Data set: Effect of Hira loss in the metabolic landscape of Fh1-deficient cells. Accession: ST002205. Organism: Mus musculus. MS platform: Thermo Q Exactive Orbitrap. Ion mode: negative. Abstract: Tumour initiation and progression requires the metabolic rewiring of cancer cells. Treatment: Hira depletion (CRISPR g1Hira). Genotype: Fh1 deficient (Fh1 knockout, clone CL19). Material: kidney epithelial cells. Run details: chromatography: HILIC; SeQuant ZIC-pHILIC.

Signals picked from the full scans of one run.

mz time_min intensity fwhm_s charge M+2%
133.087 1.99 1.3e5 52 - -
217.083 2.01 5.1e5 26 - -
194.906 2.01 4.0e5 44 - -
93.019 2.01 8.3e4 72 - -
195.906 2.01 7.7e4 17 - -
174.955 2.03 1.1e5 26 - -
232.925 2.04 1.7e5 26 - -
103.999 2.06 7.8e5 32 - -
154.064 2.08 8.8e4 20 - -
186.974 2.10 8.9e4 19 - -
108.996 2.12 2.8e5 29 - -
145.124 2.12 1.2e5 133 - -
244.171 2.12 7.7e4 39 - -
190.016 2.18 8.1e4 90 - -
235.954 2.22 1.7e5 32 - -
219.165 2.22 1.1e5 37 - -
313.932 2.22 7.6e4 11 - -
75.011 2.26 1.6e5 26 - -
254.883 2.26 1.1e5 23 - -
252.885 2.26 9.7e4 27 - -
75.012 2.26 9.7e4 15 - -
213.964 2.26 8.1e4 9 - -
138.020 2.28 8.5e5 28 - -
75.011 2.28 4.7e5 13 - -
98.949 2.28 2.9e5 7 - -
100.946 2.28 1.2e5 6 - -
75.016 2.28 8.1e4 12 - -
172.992 2.30 1.5e5 41 - -
75.013 2.30 9.3e4 20 - -
356.172 2.34 1.1e5 22 - -
188.987 2.36 5.9e5 7 - -
110.000 2.38 1.3e5 57 - -
870.588 2.38 8.4e4 14 - -
283.265 2.40 5.4e5 25 - -
256.237 2.40 2.9e5 22 - -
194.083 2.41 1.0e5 77 - -
180.034 2.43 9.1e4 16 - -
164.083 2.45 1.8e5 25 - -
804.577 2.45 1.3e5 22 1 -
330.172 2.45 8.1e4 20 - -
